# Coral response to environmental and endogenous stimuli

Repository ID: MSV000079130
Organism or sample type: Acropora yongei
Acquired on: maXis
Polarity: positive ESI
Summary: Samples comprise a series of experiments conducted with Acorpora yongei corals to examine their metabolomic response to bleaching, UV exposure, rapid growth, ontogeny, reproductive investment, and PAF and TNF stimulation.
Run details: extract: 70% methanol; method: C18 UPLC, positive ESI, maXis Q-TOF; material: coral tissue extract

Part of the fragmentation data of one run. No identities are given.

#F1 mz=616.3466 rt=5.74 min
95.0491 0.16
104.1038 0.17
107.9678 0.18
135.0795 0.18
145.1032 0.13
163.1516 0.15
177.1275 0.15
179.1420 0.14
184.0702 0.44
205.1570 0.41
206.1673 0.20
211.1405 0.15
229.1610 0.16
240.1093 0.18
248.1011 0.15
253.1388 0.17
258.1056 0.16
275.1213 0.17
295.2016 0.17
308.1668 0.17
316.2262 0.13
317.1647 0.15
321.1646 0.14
338.2118 0.13
353.1895 0.13
357.2821 0.35
370.8833 0.15
375.2843 0.31
376.2888 0.24
415.1686 0.15
431.3138 1.00
441.2102 0.15
460.8224 0.14
480.2739 0.15
510.9784 0.15
534.2573 0.17

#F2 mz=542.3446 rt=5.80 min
98.9810 0.06
104.1071 0.12
125.0000 0.12
145.1004 0.04
146.9816 0.07
166.0636 0.05
184.0724 1.00
185.0741 0.13
225.0427 0.04
285.1563 0.05
331.1377 0.05
431.0542 0.05
524.3192 0.10

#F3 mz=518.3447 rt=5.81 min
95.0838 0.11
104.1046 0.12
107.0821 0.11
130.0747 0.12
134.0657 0.11
146.9840 0.12
147.0257 0.12
147.1110 0.12
164.1466 0.13
173.1292 0.10
175.1567 0.12
184.0732 1.00
185.0766 0.15
186.0841 0.14
189.1261 0.13
229.0369 0.14
231.2045 0.10
235.0941 0.12
243.1953 0.14
249.1203 0.10
271.1573 0.15
271.9674 0.14
274.1444 0.10
293.0574 0.10
304.1962 0.11
317.2135 0.11
325.0988 0.10
329.0291 0.17
335.2528 0.15
353.2559 0.12
358.9115 0.11
371.2542 0.17
373.1893 0.16
382.1697 0.17
404.2552 0.11
499.2808 0.10

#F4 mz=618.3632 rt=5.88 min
107.0845 0.18
158.9992 0.20
164.1113 0.18
173.0197 0.25
175.1486 0.21
176.1489 0.21
179.1143 0.27
184.0729 0.57
187.0169 0.20
207.1744 0.19
225.1508 0.21
228.0567 0.20
241.1816 0.17
258.0353 0.17
262.9787 0.17
273.2265 0.19
351.1354 0.22
357.2065 0.20
357.2691 0.18
359.1802 0.20
359.2901 0.23
359.6744 0.20
369.3250 0.20
377.3156 0.19
387.2882 0.19
387.3235 0.25
389.3040 0.23
397.1771 0.18
400.2767 0.19
402.2181 0.21
433.3329 1.00
434.3369 0.41
451.3343 0.32
461.2455 0.18
531.3159 0.20
535.2825 0.38

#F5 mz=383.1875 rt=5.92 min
91.0560 0.20
97.0280 0.18
106.0755 0.10
121.0577 0.16
131.0903 0.10
134.1096 0.11
137.0292 0.11
147.0265 0.21
156.0357 0.61
157.1000 0.10
158.9980 0.21
177.0064 0.10
182.0289 0.14
183.0406 0.11
189.0442 0.18
191.0371 0.20
207.1798 0.10
219.0232 0.11
219.0556 0.10
219.1498 0.12
221.1200 0.32
223.9188 0.15
228.0567 0.21
229.0612 0.12
237.0648 0.41
238.0614 0.12
246.0985 0.10
247.1174 0.10
261.0294 0.18
275.0470 0.23
293.0543 0.16
302.1459 1.00
304.1410 0.13
311.0719 0.20
367.1937 0.13
368.2091 0.16

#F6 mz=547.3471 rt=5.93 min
111.0393 0.20
156.0391 0.21
173.0927 0.17
177.0093 0.16
184.0739 1.00
185.0769 0.15
186.0734 0.19
189.1236 0.19
211.1402 0.15
212.9485 0.17
242.9585 0.17
253.1320 0.17
260.1106 0.17
262.1463 0.17
272.1186 0.15
274.1150 0.18
279.1295 0.20
287.1327 0.17
293.0553 0.15
296.1559 0.14
297.0093 0.22
309.2223 0.18
333.2339 0.15
345.1047 0.20
348.9306 0.16
369.9290 0.16
370.0400 0.16
387.2132 0.17
394.2192 0.16
397.1764 0.15
402.2893 0.16
407.2260 0.15
417.2711 0.14
511.3285 0.19
519.3521 0.20
545.2790 0.15

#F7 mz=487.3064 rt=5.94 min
107.9696 0.67
109.0206 0.62
157.0675 0.48
171.0955 0.50
175.1489 0.44
185.0448 0.55
203.0505 1.00
211.1373 0.49
219.0261 0.62
229.1064 0.40
240.9031 0.43
259.1037 0.55
271.1608 0.55
272.2959 0.49
281.1147 0.71
282.1233 0.58
282.2838 0.93
285.2473 0.71
294.9001 0.53
301.0046 0.47
307.9183 0.41
309.1313 0.47
317.1216 0.50
325.2321 0.57
326.2412 0.43
326.3490 0.44
331.2097 0.50
341.1896 0.42
342.2859 0.44
345.2267 0.43
365.0076 0.51
388.2124 0.54
404.7999 0.43
417.2304 0.46
425.2155 0.54
478.9524 0.51

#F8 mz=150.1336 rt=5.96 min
107.0729 0.04
120.0799 0.18
134.0962 0.47
135.1032 1.00
136.1068 0.10

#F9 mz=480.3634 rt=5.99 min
91.0520 0.15
98.9829 0.13
104.1068 1.00
105.1100 0.18
123.0429 0.14
124.9965 0.13
157.0199 0.12
166.0592 0.16
179.1110 0.14
184.0754 0.35
187.0135 0.12
203.0693 0.14
230.9320 0.14
236.1417 0.14
254.1236 0.12
257.0953 0.14
263.1714 0.13
271.0948 0.14
280.1274 0.12
288.8918 0.14
289.1625 0.12
303.1485 0.13
309.1622 0.15
310.0832 0.17
316.2003 0.14
321.1170 0.13
325.1200 0.16
341.0529 0.12
366.8648 0.12
369.8785 0.13
379.8851 0.16
388.1764 0.20
391.2487 0.15
417.3353 0.15
478.2941 0.13
478.3289 0.13

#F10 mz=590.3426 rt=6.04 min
87.1007 0.06
91.0544 0.09
105.0698 0.07
106.0462 0.07
108.0672 0.08
108.0879 0.07
113.0960 0.06
119.0867 0.06
131.0896 0.07
145.0973 0.06
146.9814 1.00
175.1180 0.06
179.1439 0.06
184.0752 0.10
191.1109 0.08
203.1839 0.07
204.0483 0.07
289.2166 0.09
313.2575 0.07
331.2630 0.12
333.2786 0.06
347.2573 0.09
367.2099 0.07
376.2961 0.07
381.2111 0.06
385.2715 0.28
386.2758 0.14
388.3471 0.06
405.3022 0.45
406.3111 0.10
407.2551 0.31
408.2591 0.13
418.3133 0.06
503.2858 0.06
531.2457 0.78
532.2509 0.44

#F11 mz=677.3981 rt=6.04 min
104.1071 0.61
105.1045 0.80
161.1296 0.70
163.1493 0.82
176.1545 0.66
195.0738 0.69
195.1405 0.62
210.1357 0.56
217.0902 0.69
237.1257 0.55
239.1434 0.89
290.1191 0.55
345.1984 0.71
347.1868 0.70
349.2033 0.81
351.2330 0.81
365.1061 0.68
387.2106 0.61
403.0015 1.00
411.8509 0.69
414.1886 0.61
424.2244 0.84
440.2484 0.66
478.2270 0.57
485.9788 0.75
511.9244 0.68
515.3387 0.56
532.2679 0.61
542.3246 0.62
547.2604 0.55
562.2949 0.70
566.3417 0.64
591.3582 0.55
593.9793 0.64
607.3876 0.75
675.3699 0.61

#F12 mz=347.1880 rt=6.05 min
129.0514 0.33
131.0007 0.37
135.0751 0.42
147.0107 0.31
147.0300 0.45
156.0372 0.37
158.9970 0.40
170.9946 0.36
181.0830 0.40
183.1160 0.37
185.1170 0.33
189.1242 0.31
195.9698 0.41
197.0802 0.32
203.0242 0.40
211.2161 0.32
213.9058 0.35
214.9141 0.34
222.9111 0.43
228.0609 0.50
241.0862 0.36
241.1913 0.41
243.1734 0.41
246.1868 0.42
272.1524 0.42
281.1124 0.29
290.8416 0.28
294.0680 0.28
303.2611 0.37
311.0669 0.35
313.1095 0.32
313.2751 0.42
331.1814 0.39
342.1693 0.29
345.2037 1.00
347.1874 0.40

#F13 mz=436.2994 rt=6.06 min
107.0886 0.07
107.9637 0.07
110.0999 0.07
123.0809 0.08
123.1184 0.08
135.1212 0.08
155.0070 0.12
206.0274 0.07
207.1373 0.08
219.0943 0.07
240.9407 0.09
246.8989 0.08
247.1273 0.08
249.2498 0.08
263.9641 0.06
264.2690 1.00
265.2686 0.27
266.2809 0.07
282.2799 0.75
283.2820 0.12
284.2875 0.07
298.9234 0.06
299.8979 0.06
301.0847 0.06
319.2154 0.09
331.2249 0.08
347.2810 0.06
362.2468 0.26
364.2522 0.08
377.2266 0.06
378.0503 0.08
378.8362 0.07
392.1562 0.06
412.8000 0.08
418.2737 0.24
419.2786 0.08

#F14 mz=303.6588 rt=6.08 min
104.1072 0.46
112.9895 0.33
118.9200 0.10
124.9959 0.17
129.0691 0.10
130.0727 0.14
132.0907 0.14
135.0147 0.21
136.9310 0.19
158.0376 0.22
159.1146 0.18
162.9470 0.18
163.0574 0.13
166.0625 0.17
167.0408 0.17
180.9584 0.27
181.0301 0.17
181.0584 0.15
184.0738 1.00
192.9570 0.19
206.0443 0.11
210.9687 0.34
212.2386 0.22
226.0152 0.17
234.1100 0.10
237.0025 0.14
240.1023 0.21
258.0445 0.18
259.1063 0.14
265.1060 0.19
274.1120 0.11
282.0935 0.11
283.1206 0.11
291.1635 0.11
296.0536 0.19

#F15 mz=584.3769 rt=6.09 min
104.1069 0.09
146.9862 0.09
173.1296 0.08
178.1035 0.07
185.0786 0.08
194.0628 0.10
225.1387 0.08
239.1920 0.07
242.9618 0.07
282.9398 0.09
309.0547 0.09
329.1525 0.07
343.1337 0.08
352.2399 0.08
356.6686 0.07
362.1658 0.07
367.1989 0.07
368.1993 0.07
371.1897 0.09
371.2242 0.07
379.0915 0.08
385.2863 0.08
420.2526 0.10
424.2439 0.07
425.2716 0.13
426.2549 0.07
427.2169 0.07
481.2515 0.24
490.4320 0.08
505.1848 0.10
525.2838 1.00
526.2889 0.61
527.2866 0.12
528.2774 0.09
547.2424 0.09
562.3700 0.09

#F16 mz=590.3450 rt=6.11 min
104.1052 0.43
124.0762 0.15
133.0654 0.13
133.0952 0.16
146.9840 0.29
197.0462 0.12
207.9997 0.17
213.1579 0.15
251.0532 0.13
260.0659 0.18
281.0550 0.16
331.2625 0.14
333.2742 0.13
347.1489 0.14
359.2253 0.13
363.1550 0.14
367.1823 0.15
387.2875 0.32
388.2859 0.13
405.2903 0.33
406.3081 0.17
406.9454 0.15
407.2538 0.24
423.2976 0.13
441.2042 0.14
449.1697 0.16
454.0502 0.14
485.2628 0.22
487.2244 0.13
489.2428 0.16
503.2800 0.20
505.2260 0.20
531.2487 1.00
532.2541 0.30
533.2601 0.20
537.2926 0.13

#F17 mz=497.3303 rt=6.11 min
119.0821 0.13
123.0423 0.16
124.9981 0.15
127.0355 0.18
131.0802 0.14
133.0952 0.14
145.0479 0.15
159.1146 0.15
161.1395 0.20
184.0727 1.00
185.0776 0.29
193.0025 0.13
230.1622 0.14
236.1424 0.13
242.1436 0.16
251.1131 0.16
261.2258 0.19
276.9331 0.13
285.1502 0.15
293.1023 0.13
302.0071 0.17
307.1578 0.16
318.9569 0.23
331.1413 0.14
335.2608 0.14
336.2673 0.13
347.1526 0.13
356.3080 0.16
357.8046 0.19
363.2195 0.14
367.2014 0.13
392.8694 0.14
409.2289 0.14
435.1263 0.14
461.2324 0.19
495.3585 0.15

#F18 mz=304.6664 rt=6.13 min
110.9788 0.17
112.9918 0.26
117.0702 0.16
118.9217 0.17
125.0003 0.41
136.9306 0.39
139.0263 0.20
149.0373 0.18
151.0509 0.15
153.0731 0.15
155.0393 0.17
157.1004 0.16
158.0372 0.15
159.1168 0.16
161.0332 0.19
162.9503 0.25
166.0636 0.42
167.0385 0.16
172.9754 0.15
181.0253 0.73
184.0736 1.00
188.1128 0.17
188.1456 0.16
195.9948 0.18
201.1690 0.20
210.0895 0.18
210.9712 0.16
211.0591 0.16
227.0723 0.19
227.1772 0.16
228.9804 0.18
240.0991 0.94
241.1019 0.25
259.1246 0.16
266.1144 0.23
269.1120 0.16

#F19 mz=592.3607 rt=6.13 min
91.0506 0.05
104.1024 0.06
120.9650 0.05
123.1185 0.06
131.0905 0.05
132.0918 0.06
145.0969 0.06
146.9822 1.00
147.9875 0.05
179.1465 0.05
184.0728 0.09
203.0419 0.05
207.9974 0.12
271.1125 0.05
288.9270 0.05
295.1952 0.05
331.2578 0.06
335.1011 0.06
364.1917 0.05
369.9913 0.06
387.2937 0.49
388.2945 0.11
391.2387 0.05
396.1771 0.07
405.2962 0.15
409.2695 0.40
410.2688 0.09
477.9004 0.06
531.2466 0.06
532.2083 0.07
532.2567 0.07
533.2662 0.72
534.2684 0.28
535.2736 0.07
537.4366 0.05
560.3001 0.06

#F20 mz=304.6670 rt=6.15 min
95.0531 0.16
104.1049 0.27
112.9897 0.22
118.9194 0.18
121.1018 0.17
124.9982 0.41
126.0082 0.19
136.9313 0.14
143.0822 0.19
150.0350 0.14
155.0813 0.16
161.0991 0.14
162.9449 0.36
166.0693 0.26
167.0436 0.19
184.0750 0.69
184.1116 0.15
192.9560 0.15
198.9679 0.18
202.9057 0.17
224.0235 0.17
226.0124 0.17
233.0858 0.17
236.9814 0.14
240.0983 1.00
241.0994 0.29
247.0021 0.14
247.1054 0.19
251.0927 0.15
255.9969 0.18
258.9441 0.15
261.1231 0.16
264.0597 0.18
267.1292 0.19
269.0191 0.14
296.1462 0.19

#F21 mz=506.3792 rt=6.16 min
104.1065 1.00
105.1115 0.15
107.9637 0.11
109.0999 0.13
123.0412 0.11
125.0004 0.11
150.1227 0.12
151.0728 0.14
161.0940 0.16
184.0734 0.73
196.1172 0.14
211.0772 0.12
221.2026 0.15
221.9936 0.11
223.0951 0.12
223.1337 0.11
233.2463 0.12
263.1660 0.16
265.1326 0.11
283.1645 0.15
305.2046 0.12
313.2747 0.12
323.0363 0.12
331.2503 0.12
345.1683 0.15
351.8296 0.15
367.1713 0.13
371.8499 0.14
371.9881 0.14
381.8558 0.15
427.2297 0.11
429.2600 0.11
438.1208 0.14
446.3066 0.12
447.2363 0.12
488.3521 0.11

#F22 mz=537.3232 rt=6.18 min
104.1047 0.90
117.0730 0.57
157.1025 0.46
163.1081 0.60
182.0854 0.38
210.0918 0.38
223.0798 0.50
229.0281 0.38
235.1432 0.63
245.0133 0.43
262.9234 0.46
269.0904 0.43
271.1543 0.46
277.1382 0.46
280.9080 0.42
282.1434 0.50
298.9538 0.49
301.7890 0.40
302.0829 0.44
305.1727 0.39
306.1713 0.50
309.0614 0.54
309.9121 0.57
316.8064 0.53
327.1693 0.58
328.1420 0.58
336.1867 0.47
349.2096 0.40
363.2381 0.50
375.2379 0.41
393.2281 0.48
432.8995 0.47
461.3229 1.00
480.3560 0.40
520.3821 0.40
534.3024 0.58

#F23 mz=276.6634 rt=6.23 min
99.9869 0.18
111.0791 0.16
112.9908 0.17
117.0686 0.19
121.0642 0.22
124.9956 0.18
131.0002 0.16
133.0377 0.18
136.9406 0.16
149.0247 1.00
155.1032 0.13
162.9377 0.14
163.9555 0.19
184.0760 0.85
188.9593 0.16
191.0771 0.15
192.9536 0.19
193.9710 0.17
201.1570 0.19
203.0838 0.17
209.0545 0.26
210.9680 0.14
216.9457 0.13
217.1597 0.15
219.0495 0.17
229.9958 0.23
230.9606 0.17
233.1089 0.22
234.9569 0.16
236.9960 0.17
237.2044 0.15
239.9957 0.16
254.9939 0.22
255.0988 0.15
256.9968 0.19
274.1873 0.16

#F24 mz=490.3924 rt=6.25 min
95.0838 0.22
104.1072 1.00
106.1123 0.15
132.1012 0.65
158.9612 0.15
167.0636 0.17
178.1058 0.17
184.1264 0.17
195.0097 0.19
213.1244 0.12
215.0123 0.12
231.2076 0.12
237.2258 0.17
252.1434 0.13
257.2520 0.12
260.9680 0.16
267.0959 0.12
267.1642 0.18
289.1831 0.15
293.1665 0.12
301.0043 0.11
304.1962 0.16
310.9146 0.14
314.9032 0.15
319.2193 0.13
333.2117 0.18
335.1836 0.13
337.1175 0.15
342.2047 0.14
342.8345 0.13
349.4212 0.16
364.3537 0.17
388.8162 0.11
416.3606 0.23
432.2822 0.14
446.3053 0.16

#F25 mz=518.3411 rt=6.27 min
104.1058 0.49
109.1037 0.12
123.0806 0.08
139.1010 0.08
146.9815 0.37
161.0936 0.11
176.9904 0.15
184.0731 0.16
195.0952 0.10
218.9523 0.10
221.0807 0.09
239.2286 0.08
249.1612 0.09
255.1211 0.10
258.1306 0.09
313.2719 0.21
314.2820 0.10
329.6504 0.08
330.1456 0.11
343.8265 0.08
349.1833 0.11
351.8622 0.09
362.9155 0.09
387.8555 0.08
400.3435 0.11
415.1961 0.10
431.2610 0.08
433.1849 0.09
434.3040 0.09
458.7432 0.09
459.2492 1.00
460.2493 0.35
461.2511 0.15
461.3300 0.08
499.1165 0.08
516.3808 0.08

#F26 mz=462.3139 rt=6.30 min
120.9637 0.22
137.0037 0.18
145.0503 0.14
195.0594 0.14
197.9579 0.17
207.0998 0.16
223.1037 0.22
237.2139 0.18
249.1144 0.14
257.0833 0.19
270.2246 0.11
277.1086 0.11
280.9081 0.12
295.9507 0.14
303.2291 0.12
311.2451 0.11
315.1510 0.12
323.1718 0.12
339.2892 0.11
346.1595 0.11
350.0508 0.13
352.8751 0.14
367.8728 0.19
375.0453 0.23
375.1918 0.15
377.3073 0.16
381.9176 0.14
388.1383 0.14
402.2338 0.15
403.2362 0.13
405.2875 0.18
419.2564 1.00
420.2548 0.18
421.2364 0.16
424.6785 0.15
447.1894 0.12

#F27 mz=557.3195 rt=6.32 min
95.0852 0.18
96.0894 0.05
97.1070 0.05
104.1091 0.04
109.1001 0.18
111.0439 0.06
123.1149 0.11
124.1217 0.04
126.1307 0.04
127.0391 0.08
132.9960 0.05
135.0098 0.04
137.1307 0.08
155.0016 0.04
165.1638 0.09
169.1920 0.05
221.2260 0.08
222.2314 0.05
239.2367 0.62
240.2402 0.11
244.9889 0.09
257.2458 0.18
258.2461 0.04
259.2510 0.04
311.1429 0.06
313.2729 1.00
314.2744 0.25
315.2825 0.04
331.2860 0.07
353.1401 0.04
457.3292 0.07
540.3129 0.05
549.1147 0.05
550.2532 0.04
550.7715 0.04

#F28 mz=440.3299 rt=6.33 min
98.9810 0.05
104.1026 0.04
111.1190 0.05
122.0978 0.04
124.9979 0.04
127.0735 0.06
132.0364 0.07
142.0284 0.06
145.1029 0.05
155.0109 0.06
167.1460 0.06
168.1097 0.05
173.0220 0.08
195.0869 0.06
211.1430 0.06
225.1025 0.05
249.1738 0.05
250.0007 0.04
252.0060 0.07
266.2845 1.00
267.2877 0.12
275.1570 0.06
281.0979 0.05
284.2960 0.26
285.2990 0.08
295.1805 0.04
315.9213 0.05
316.9089 0.06
343.0631 0.06
357.1334 0.05
357.6761 0.05
364.2513 0.05
369.2745 0.05
385.7107 0.05
434.1879 0.08
438.2947 0.05

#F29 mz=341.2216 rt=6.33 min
95.0800 0.40
119.0841 0.43
127.0331 0.59
131.0822 0.47
134.0943 1.00
135.1047 0.45
145.1029 0.56
146.0946 0.45
147.0995 0.56
150.1321 0.44
151.1140 0.40
151.1531 0.39
155.0884 0.64
159.1152 0.99
161.1315 0.47
172.1148 0.57
173.1319 0.49
174.1319 0.57
179.1059 0.48
181.1010 0.55
184.0698 0.53
184.1130 0.47
209.0775 0.47
211.9766 0.43
213.1314 0.54
215.1642 0.48
228.9135 0.37
231.0987 0.60
240.1931 0.42
240.2301 0.48
242.9553 0.44
256.9362 0.41
283.1570 0.40
299.1050 0.54
299.1876 0.39
332.9903 0.37

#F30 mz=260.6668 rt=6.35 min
104.1048 1.00
105.0672 0.11
105.1095 0.20
112.9908 0.23
118.9196 0.58
121.0160 0.11
131.0004 0.19
135.9200 0.10
136.9287 0.78
154.9437 0.22
160.0368 0.09
162.9461 0.43
163.9512 0.11
166.0629 0.10
172.9514 0.46
174.9430 0.11
174.9933 0.12
175.9529 0.10
178.9912 0.09
180.9558 0.29
184.0717 0.58
186.0813 0.09
192.9574 0.28
198.9663 0.16
199.9758 0.10
201.0552 0.13
203.1403 0.10
210.9672 0.22
212.9804 0.19
216.9842 0.10
225.0485 0.10
226.0242 0.13
228.9792 0.12
231.9797 0.09
236.9857 0.14
254.9961 0.14

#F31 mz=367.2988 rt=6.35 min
93.0685 0.17
95.0841 0.19
97.1010 0.24
104.1086 0.18
105.0672 0.16
107.0895 0.30
109.0642 0.17
109.1000 0.18
111.0784 0.38
121.0641 0.19
123.0807 0.18
133.1000 0.36
136.0918 0.19
136.1196 0.16
137.0943 0.29
147.1162 0.20
153.1255 0.17
163.1448 0.17
164.1261 0.19
177.0105 0.17
177.1296 0.31
179.1396 1.00
180.1461 0.31
185.1350 0.17
217.1654 0.17
226.0169 0.17
233.1889 0.19
240.0694 0.17
251.1692 0.18
261.1769 0.19
293.2084 0.34
293.2945 0.19
303.2676 0.48
304.2797 0.16
331.2589 0.23
349.2742 0.39

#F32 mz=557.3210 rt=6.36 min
91.0539 0.19
95.0815 0.14
104.1057 0.35
109.1015 0.15
117.0729 0.15
123.1178 0.36
141.1599 0.15
143.0864 0.16
181.0955 0.18
185.1350 0.16
202.9758 0.18
221.2298 0.15
237.0509 0.22
239.2370 0.41
243.0791 0.20
257.2487 0.14
266.2735 0.17
275.2541 0.21
286.2999 0.15
293.2208 0.18
313.2726 1.00
314.2697 0.32
331.2781 0.16
359.1564 0.15
359.6507 0.17
367.1204 0.22
404.2190 0.15
416.1939 0.17
416.3238 0.16
418.1979 0.16
433.1928 0.19
433.2259 0.15
451.2068 0.18
485.2046 0.15
527.2087 0.15
542.3377 0.19

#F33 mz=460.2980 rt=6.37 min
120.9644 0.06
136.9311 0.06
145.9979 0.07
164.0074 0.04
176.9924 0.41
195.0010 0.11
266.2847 0.06
337.2709 0.09
338.2693 0.06
399.2217 0.07
417.2372 1.00
418.2405 0.16
433.1985 0.05

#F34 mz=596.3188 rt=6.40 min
110.0189 0.06
120.9640 0.07
133.1005 0.04
146.9781 0.10
207.9976 1.00
208.9999 0.09
282.0375 0.07
389.3057 0.33
390.3063 0.13
411.2856 0.17
509.2659 0.13
526.2276 0.05
535.2767 0.16
536.2726 0.04
594.3538 0.05

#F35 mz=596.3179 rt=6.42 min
120.9631 0.11
123.0423 0.08
128.0319 0.07
135.1199 0.08
146.9810 0.25
147.1190 0.06
161.9891 0.07
173.1319 0.07
184.0744 0.08
195.0647 0.06
207.9979 1.00
209.0043 0.10
210.0022 0.08
249.1738 0.07
282.0370 0.09
285.0002 0.07
298.1455 0.06
351.2165 0.07
351.6943 0.08
365.2053 0.08
367.1661 0.06
389.3054 0.70
390.3083 0.16
411.2857 0.12
411.3245 0.06
452.8121 0.10
464.3356 0.07
491.2518 0.08
494.2334 0.06
505.2066 0.11
508.2323 0.07
509.2711 0.18
510.2681 0.08
535.2800 0.31
536.2785 0.15
593.3541 0.06

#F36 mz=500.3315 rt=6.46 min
44.9786 0.10
95.0860 0.12
106.0638 0.84
107.0648 0.23
107.0844 0.10
124.0750 1.00
124.9990 0.28
125.0777 0.21
143.0844 0.13
181.0252 0.34
182.0309 0.09
186.0313 0.26
204.0428 0.58
205.0450 0.27
215.0565 0.10
251.1604 0.10
254.0990 0.10
260.0697 0.52
261.0696 0.12
287.1566 0.12
296.9342 0.10
325.9685 0.11
332.9872 0.13
341.1349 0.12
358.9198 0.15
370.2089 0.10
370.3812 0.14
373.2593 0.09
395.2002 0.10
425.3063 0.11
433.2028 0.10
439.2208 0.10
445.2640 0.17
449.1824 0.13
452.2244 0.10
497.2961 0.12

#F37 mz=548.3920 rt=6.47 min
99.0762 0.09
115.0790 0.09
155.0143 0.13
159.1221 0.10
184.0726 1.00
185.0811 0.07
192.0774 0.08
208.1006 0.12
210.0833 0.10
214.1178 0.10
223.0592 0.07
248.9355 0.07
263.1690 0.10
266.0924 0.08
267.1518 0.10
297.8505 0.09
332.9800 0.09
333.2052 0.07
346.2374 0.10
363.1398 0.09
375.2112 0.07
376.4613 0.13
376.8552 0.07
377.2533 0.08
393.0983 0.08
405.0487 0.07
405.2570 0.11
427.2292 0.08
432.9040 0.07
433.2478 0.07
433.6994 0.11
441.1248 0.08
450.1614 0.08
490.3105 0.08
502.3683 0.10
531.3721 0.07

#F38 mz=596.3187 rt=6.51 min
104.1066 0.12
120.9648 0.20
124.0495 0.15
159.1193 0.16
171.0641 0.15
173.0533 0.15
175.1515 0.13
177.0000 0.13
177.0874 0.14
181.0849 0.13
203.1830 0.14
207.9989 0.72
235.0942 0.16
267.1187 0.13
275.1273 0.14
279.1493 0.16
307.2340 0.13
321.2494 0.16
329.2024 0.14
346.3330 0.13
354.1430 0.15
380.8637 0.13
389.3021 0.39
390.3055 0.12
411.2859 0.17
429.3094 0.19
433.2635 0.14
445.2927 0.12
448.0518 0.15
459.2121 0.13
491.2493 0.46
509.2620 1.00
509.4398 0.17
510.2576 0.13
525.2285 0.18
535.2684 0.15

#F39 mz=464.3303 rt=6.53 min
98.9812 0.08
109.1018 0.11
148.0571 0.10
152.1386 0.11
155.0095 0.09
158.9665 0.10
159.0820 0.11
178.9358 0.09
180.0877 0.11
180.1678 0.09
193.0854 0.09
221.9994 0.12
227.1978 0.12
235.1221 0.10
255.0993 0.10
259.1713 0.08
263.1658 0.14
265.0675 0.08
265.1809 0.09
287.0353 0.08
290.2473 0.11
292.2982 1.00
293.3075 0.22
305.0235 0.13
310.3109 0.47
310.8837 0.09
311.3160 0.11
376.1872 0.12
390.2727 0.09
391.2774 0.12
401.1609 0.10
413.2769 0.09
418.2563 0.09
445.2905 0.10
446.3104 0.09
448.3139 0.09

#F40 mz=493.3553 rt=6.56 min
95.0845 0.19
104.1066 0.12
109.0982 0.17
121.0992 0.11
125.1291 0.20
128.1525 0.10
129.0892 0.12
137.1299 0.30
151.1506 0.10
152.0376 0.13
165.1633 0.11
184.0727 0.10
211.0763 0.11
221.2226 0.10
223.0914 0.10
239.2354 0.61
240.2374 0.09
251.1378 0.11
255.9513 0.12
257.2512 0.13
261.1512 0.12
275.2625 0.11
293.1834 0.09
305.2349 0.09
312.8969 0.10
313.2723 1.00
314.2777 0.33
347.2186 0.09
348.2280 0.14
355.2899 0.09
376.8582 0.10
404.7995 0.10
417.3235 0.10
458.8154 0.10
486.1872 0.09
490.3517 0.10
